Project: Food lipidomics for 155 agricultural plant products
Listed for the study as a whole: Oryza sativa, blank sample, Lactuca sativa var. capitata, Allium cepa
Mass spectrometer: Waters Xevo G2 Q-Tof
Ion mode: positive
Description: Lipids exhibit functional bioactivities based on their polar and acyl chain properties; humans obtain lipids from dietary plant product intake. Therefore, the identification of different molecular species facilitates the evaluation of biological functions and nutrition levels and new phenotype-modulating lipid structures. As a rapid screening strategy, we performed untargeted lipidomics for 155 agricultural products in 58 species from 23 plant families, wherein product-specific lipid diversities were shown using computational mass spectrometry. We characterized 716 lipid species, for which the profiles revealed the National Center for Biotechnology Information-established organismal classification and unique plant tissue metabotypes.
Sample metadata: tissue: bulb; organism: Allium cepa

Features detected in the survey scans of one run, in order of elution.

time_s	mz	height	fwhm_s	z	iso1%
2	301.218	3.6e2	1	-	-
3	170.129	5.4e2	4	-	-
3	196.999	4.7e2	3	-	-
5	147.935	6.1e2	3	-	-
5	171.147	4.6e2	4	-	-
5	129.102	3.3e2	4	-	-
6	182.985	4.6e2	3	-	-
6	170.132	3.9e2	3	-	-
6	149.022	2.3e2	2	-	-
6	171.105	3.6e2	1	-	-
7	149.026	5.7e2	4	-	-
7	190.958	8.6e2	21	-	-
8	171.151	5.4e2	2	-	-
9	155.975	5.4e2	5	-	-
9	197.003	4.8e2	3	-	-
9	182.980	4.0e2	2	-	-
10	182.990	3.9e2	2	-	-
11	170.130	4.4e2	14	-	-
12	241.200	2.9e2	2	-	-
12	171.143	3.5e2	2	-	-
13	155.974	4.0e2	3	-	-
13	171.150	4.0e2	13	-	-
13	182.991	3.0e2	13	-	-
13	241.203	2.8e2	7	-	-
14	527.159	7.9e2	4	-	-
15	187.098	6.3e2	6	-	-
15	209.083	3.0e2	5	-	-
17	152.072	5.3e2	7	-	-
17	157.084	3.7e2	5	-	-
18	466.102	8.9e2	6	-	-
18	479.126	6.8e2	6	-	-
18	153.035	5.8e2	11	-	-
18	162.059	4.8e2	6	-	-
18	283.175	4.7e2	10	-	-
18	116.980	4.2e2	10	-	-
20	164.032	8.4e2	7	-	-
20	377.019	6.8e2	9	-	-
20	264.985	5.1e2	9	-	-
20	185.046	4.4e2	12	-	-
20	137.009	3.6e2	7	-	-
20	171.085	3.0e2	12	-	-
20	209.014	2.5e2	9	-	-
21	125.009	6.6e2	6	-	-
21	112.035	6.2e2	8	-	-
21	449.027	5.7e2	6	-	-
21	566.997	4.0e2	8	-	-
21	149.026	4.0e2	18	-	-
21	273.048	3.5e2	5	-	-
21	207.158	2.7e2	13	-	-
23	358.936	8.8e2	9	-	-
23	119.000	5.8e2	8	-	-
23	209.100	5.3e2	7	-	-
23	484.920	4.4e2	5	-	-
23	164.023	3.8e2	9	-	-
23	610.946	2.7e2	8	-	-
23	134.992	2.4e2	11	-	-
24	398.053	9.5e2	4	-	-
24	471.087	6.6e2	8	-	-
24	305.018	6.4e2	6	-	-
24	183.031	3.6e2	5	-	-
25	173.048	4.7e2	7	-	-
25	168.929	3.8e2	5	-	-
25	171.138	3.4e2	5	-	-
26	286.009	6.2e2	9	-	-
26	149.930	5.7e2	4	-	-
26	217.037	5.2e2	6	-	-
26	173.043	4.5e2	6	-	-
26	379.038	2.6e2	5	-	-
26	137.096	2.5e2	3	-	-
26	149.934	3.1e2	9	-	-
26	309.030	3.1e2	2	-	-
26	361.044	2.9e2	2	-	-
26	138.970	2.9e2	9	-	-
27	327.034	6.9e2	5	-	-
27	176.962	5.9e2	1	-	-
27	115.037	5.6e2	2	-	-
27	217.018	4.7e2	10	-	-
27	277.014	4.3e2	1	-	-
27	210.970	4.3e2	4	-	-
27	230.889	2.9e2	4	-	-
27	147.051	2.8e2	4	-	-
27	318.976	8.1e2	4	-	-
27	168.981	3.8e2	2	-	-
27	219.033	8.5e2	8	-	-
27	447.028	5.1e2	2	-	-
27	396.028	4.5e2	1	-	-
27	469.010	2.6e2	3	-	-
27	201.044	6.2e2	2	-	-
27	398.048	5.8e2	2	-	-
27	182.985	3.9e2	11	-	-
27	445.025	3.6e2	3	-	-
27	430.011	3.5e2	3	-	-
28	390.907	7.6e2	7	-	-
28	253.042	6.0e2	2	-	-
28	398.040	5.5e2	2	-	-
28	445.011	5.4e2	12	-	-
28	192.979	4.8e2	2	-	-
28	144.006	4.5e2	1	-	-
28	394.896	2.4e2	2	-	-
28	478.980	4.9e2	3	-	-
28	196.003	4.1e2	4	-	-
28	473.110	3.7e2	2	-	-
28	138.953	2.7e2	1	-	-
28	392.906	7.4e2	8	-	-
28	383.091	6.3e2	3	-	-
28	359.032	6.2e2	2	-	-
28	306.992	5.9e2	3	-	-
28	347.024	4.2e2	8	-	-
28	505.080	3.6e2	3	-	-
28	198.097	2.4e2	3	-	-
28	144.981	6.2e2	2	-	-
28	324.024	5.3e2	2	-	-
28	431.018	3.7e2	3	-	-
28	224.957	3.5e2	2	-	-
28	291.000	2.8e2	2	-	-
29	395.035	7.0e2	2	-	-
29	326.044	8.0e2	2	-	-
29	270.921	7.5e2	4	-	-
29	268.927	7.4e2	1	-	-
29	144.985	6.5e2	2	-	-
29	314.970	6.2e2	3	-	-
29	118.090	5.5e2	2	-	-
29	197.018	3.5e2	2	-	-
29	306.981	3.3e2	2	-	-
29	157.067	2.8e2	2	-	-
29	217.040	5.3e2	2	-	-
29	388.983	5.3e2	11	-	-
29	156.961	3.6e2	1	-	-
29	169.068	2.5e2	3	-	-
29	309.959	5.3e2	3	-	-
29	188.960	4.7e2	2	-	-
29	434.943	4.4e2	2	-	-
30	174.967	4.4e2	3	-	-
30	170.131	3.8e2	4	-	-
30	359.009	3.1e2	2	-	-
30	133.050	2.4e2	1	-	-
30	130.041	3.9e2	4	-	-
30	321.009	3.9e2	2	-	-
30	177.988	6.6e2	2	-	-
30	255.159	6.4e2	8	-	-
30	317.990	5.2e2	4	-	-
30	195.992	4.1e2	2	-	-
30	130.045	4.0e2	2	-	-
30	116.981	2.8e2	1	-	-
30	503.054	2.7e2	4	-	-
30	129.100	2.6e2	3	-	-
30	323.024	6.1e2	1	-	-
30	347.016	5.1e2	2	-	-
30	354.998	4.3e2	6	-	-
30	217.034	4.3e2	2	-	-
31	171.086	5.2e2	3	-	-
31	430.941	5.2e2	10	-	-
31	359.027	4.1e2	4	-	-
31	301.908	2.7e2	2	-	-
31	178.983	9.1e2	7	-	-
31	226.968	8.9e2	7	-	-
31	197.016	8.2e2	4	-	-
31	104.981	6.7e2	2	-	-
31	317.983	6.1e2	2	-	-
31	346.935	5.7e2	4	-	-
31	269.195	4.8e2	2	-	-
31	149.019	3.5e2	1	-	-
31	153.076	3.1e2	2	-	-
32	168.929	5.1e2	2	-	-
32	155.975	5.1e2	3	-	-
32	187.130	3.2e2	2	-	-
32	519.027	2.9e2	2	-	-
32	309.023	4.5e2	2	-	-
32	145.071	3.3e2	2	-	-
32	311.048	2.4e2	2	-	-
32	149.932	5.8e2	7	-	-
32	241.202	3.7e2	3	-	-
32	233.017	2.9e2	2	-	-
32	104.989	2.3e2	1	-	-
33	177.991	6.3e2	2	-	-
33	182.984	5.3e2	5	-	-
33	267.187	3.7e2	2	-	-
33	188.959	6.5e2	5	-	-
33	434.950	5.6e2	4	-	-
33	358.014	5.2e2	2	-	-
33	219.151	4.6e2	3	-	-
33	505.074	4.0e2	1	-	-
33	298.974	2.5e2	2	-	-
33	270.205	2.5e2	2	-	-
33	145.069	3.9e2	2	-	-
33	427.002	3.3e2	1	-	-
34	179.001	5.3e2	2	-	-
34	147.018	4.4e2	3	-	-
34	250.203	2.7e2	2	-	-
34	309.046	6.5e2	2	-	-
34	170.128	4.3e2	4	-	-
34	103.956	2.9e2	5	-	-
34	464.924	4.4e2	5	-	-
34	149.025	4.0e2	2	-	-
34	177.978	3.3e2	2	-	-
34	196.003	2.5e2	1	-	-
34	250.215	2.3e2	4	-	-
34	155.979	3.8e2	2	-	-
35	147.933	6.9e2	4	-	-
35	188.962	5.0e2	2	-	-
35	155.974	5.0e2	2	-	-
35	388.985	4.9e2	2	-	-
35	466.922	3.8e2	4	-	-
35	361.006	2.6e2	2	-	-
35	170.132	6.9e2	6	-	-
35	383.952	4.3e2	3	-	-
35	445.018	3.2e2	5	-	-
35	417.081	2.9e2	3	-	-
35	432.943	8.9e2	5	-	-
35	226.971	8.1e2	7	-	-
35	146.978	4.2e2	3	-	-
35	469.006	3.9e2	3	-	-
35	173.149	4.1e2	2	-	-
35	485.038	3.1e2	2	-	-
36	115.059	6.8e2	5	-	-
36	309.050	6.0e2	2	-	-
36	179.007	5.1e2	1	-	-
36	203.061	4.9e2	2	-	-
36	430.934	4.0e2	4	-	-
36	189.061	3.8e2	1	-	-
36	434.961	3.7e2	2	-	-
36	381.955	3.3e2	4	-	-
36	285.002	8.3e2	2	-	-
36	201.043	6.0e2	3	-	-
36	381.074	4.3e2	3	-	-
36	145.066	2.8e2	5	-	-
36	219.147	2.6e2	2	-	-
36	417.070	3.3e2	3	-	-
36	171.082	5.9e2	2	-	-
36	203.052	4.6e2	2	-	-
36	386.965	3.7e2	3	-	-
37	104.984	4.9e2	7	-	-
37	485.051	2.4e2	3	-	-
37	225.200	7.2e2	4	-	-
37	302.071	6.7e2	3	-	-
37	388.981	5.2e2	4	-	-
37	171.152	4.0e2	4	-	-
37	574.948	2.7e2	3	-	-
37	325.031	2.6e2	2	-	-
37	433.950	2.4e2	2	-	-
37	170.124	4.1e2	3	-	-
37	205.072	3.9e2	2	-	-
37	464.907	3.3e2	2	-	-
38	267.198	3.9e2	3	-	-
38	359.019	9.3e2	2	-	-
38	249.207	6.8e2	1	-	-
38	228.967	3.1e2	3	-	-
38	285.012	5.5e2	2	-	-
38	316.978	3.6e2	3	-	-
39	197.005	7.5e2	5	-	-
39	432.946	5.7e2	3	-	-
39	146.984	4.3e2	4	-	-
39	346.933	2.9e2	3	-	-
39	114.047	2.7e2	1	-	-
39	149.025	3.4e2	5	-	-
39	115.075	3.3e2	2	-	-
39	182.984	3.1e2	2	-	-
39	268.196	7.1e2	2	-	-
39	251.006	5.5e2	9	-	-
39	154.963	4.8e2	2	-	-
39	165.043	3.6e2	8	-	-
39	237.041	3.3e2	4	-	-
39	386.970	3.2e2	3	-	-
40	225.194	7.1e2	2	-	-
40	323.031	5.4e2	3	-	-
40	182.988	3.5e2	3	-	-
40	101.042	2.9e2	4	-	-
40	226.972	5.3e2	2	-	-
41	348.956	7.4e2	2	-	-
41	197.008	6.5e2	2	-	-
41	302.069	4.6e2	5	-	-
41	226.195	2.4e2	2	-	-
41	129.102	2.4e2	2	-	-
41	268.998	5.0e2	7	-	-
41	203.054	4.3e2	2	-	-
41	228.973	4.1e2	2	-	-
41	156.982	4.1e2	2	-	-
41	154.968	4.7e2	2	-	-
41	170.127	5.2e2	2	-	-
41	233.014	2.5e2	4	-	-
42	285.009	6.3e2	4	-	-
42	270.205	4.4e2	3	-	-
42	171.153	4.1e2	3	-	-
42	161.005	3.3e2	1	-	-
42	354.992	2.8e2	2	-	-
42	390.999	5.3e2	2	-	-
42	194.996	3.8e2	4	-	-
42	420.939	3.0e2	3	-	-
42	307.030	2.7e2	2	-	-
42	225.196	7.1e2	3	-	-
42	386.977	3.6e2	3	-	-
42	432.954	3.5e2	2	-	-
42	219.036	3.2e2	2	-	-
43	517.016	7.0e2	8	-	-
43	190.957	6.8e2	5	-	-
43	348.963	4.4e2	2	-	-
43	373.021	3.9e2	1	-	-
43	485.045	2.6e2	5	-	-
43	203.053	3.7e2	2	-	-
43	201.039	2.9e2	3	-	-
43	156.978	2.4e2	2	-	-
43	235.027	4.1e2	2	-	-
43	288.291	8.3e2	4	-	-
44	190.961	6.2e2	7	-	-
44	381.065	3.9e2	3	-	-
44	389.001	3.0e2	2	-	-
44	147.036	4.6e2	2	-	-
44	285.014	2.4e2	3	-	-
44	208.958	3.3e2	3	-	-
44	195.001	3.2e2	1	-	-
44	357.007	3.0e2	2	-	-
44	188.959	7.2e2	8	-	-
44	168.931	3.9e2	1	-	-
44	192.980	3.2e2	2	-	-
44	129.103	3.0e2	2	-	-
44	307.036	2.8e2	2	-	-
44	267.996	2.6e2	2	-	-
45	171.150	4.4e2	8	-	-
45	269.005	3.9e2	2	-	-
45	149.026	3.3e2	4	-	-
45	225.189	2.6e2	1	-	-
45	197.001	6.3e2	2	-	-
45	179.007	3.5e2	2	-	-
45	103.958	3.4e2	2	-	-
45	283.180	2.7e2	2	-	-
46	144.984	9.5e2	8	-	-
46	182.985	4.2e2	4	-	-
46	149.932	8.4e2	10	-	-
46	197.004	6.4e2	4	-	-
46	118.088	4.3e2	2	-	-
46	170.130	6.9e2	3	-	-
46	176.986	6.3e2	5	-	-
46	226.970	3.8e2	2	-	-
46	288.285	7.6e2	2	-	-
46	168.926	4.6e2	5	-	-
46	153.072	3.1e2	5	-	-
47	115.057	6.6e2	3	-	-
47	144.981	5.8e2	5	-	-
47	165.036	4.0e2	1	-	-
47	244.261	3.8e2	2	-	-
47	203.057	3.5e2	4	-	-
47	115.075	2.7e2	4	-	-
47	268.010	2.6e2	1	-	-
47	357.002	2.4e2	2	-	-
47	342.914	2.9e2	2	-	-
47	462.914	2.4e2	3	-	-
47	145.015	9.2e2	5	-	-
47	391.006	5.4e2	2	-	-
47	171.146	4.6e2	3	-	-
47	163.024	4.0e2	4	-	-
47	518.019	3.8e2	1	-	-
47	196.995	3.3e2	2	-	-
47	168.931	2.8e2	3	-	-
47	129.101	2.7e2	2	-	-
47	420.950	5.9e2	3	-	-
47	147.033	4.3e2	2	-	-
47	288.297	4.2e2	3	-	-
48	147.932	8.7e2	7	-	-
48	373.009	2.6e2	2	-	-
48	146.977	6.1e2	2	-	-
48	146.983	4.6e2	2	-	-
48	146.020	3.5e2	1	-	-
48	381.070	3.2e2	2	-	-
48	251.008	2.8e2	2	-	-
48	268.004	4.7e2	1	-	-
48	268.989	3.3e2	3	-	-
48	241.209	2.6e2	2	-	-
48	194.997	8.5e2	4	-	-
48	179.003	6.7e2	4	-	-
48	197.000	5.1e2	1	-	-
48	466.914	4.4e2	2	-	-
48	217.015	4.1e2	1	-	-
49	219.172	3.0e2	2	-	-
49	433.046	3.4e2	3	-	-
49	210.973	3.0e2	4	-	-
49	115.080	3.0e2	3	-	-
49	422.946	5.6e2	3	-	-
49	464.913	5.4e2	4	-	-
50	464.930	9.1e2	4	-	-
50	170.130	4.5e2	2	-	-
50	147.030	3.2e2	1	-	-
50	187.134	2.5e2	1	-	-
50	244.266	2.8e2	4	-	-
50	340.924	7.1e2	5	-	-
50	149.023	3.9e2	3	-	-
50	153.075	3.1e2	1	-	-
51	149.025	4.7e2	2	-	-
51	420.949	8.2e2	6	-	-
51	268.999	5.3e2	3	-	-
51	201.043	2.6e2	5	-	-
51	194.994	4.0e2	4	-	-
51	147.034	3.9e2	2	-	-
51	115.079	3.6e2	1	-	-
51	153.129	2.6e2	4	-	-
52	576.932	3.6e2	2	-	-
52	519.035	3.5e2	2	-	-
52	550.992	3.1e2	1	-	-
52	357.007	2.5e2	2	-	-
52	155.977	7.4e2	4	-	-
52	420.932	3.4e2	2	-	-
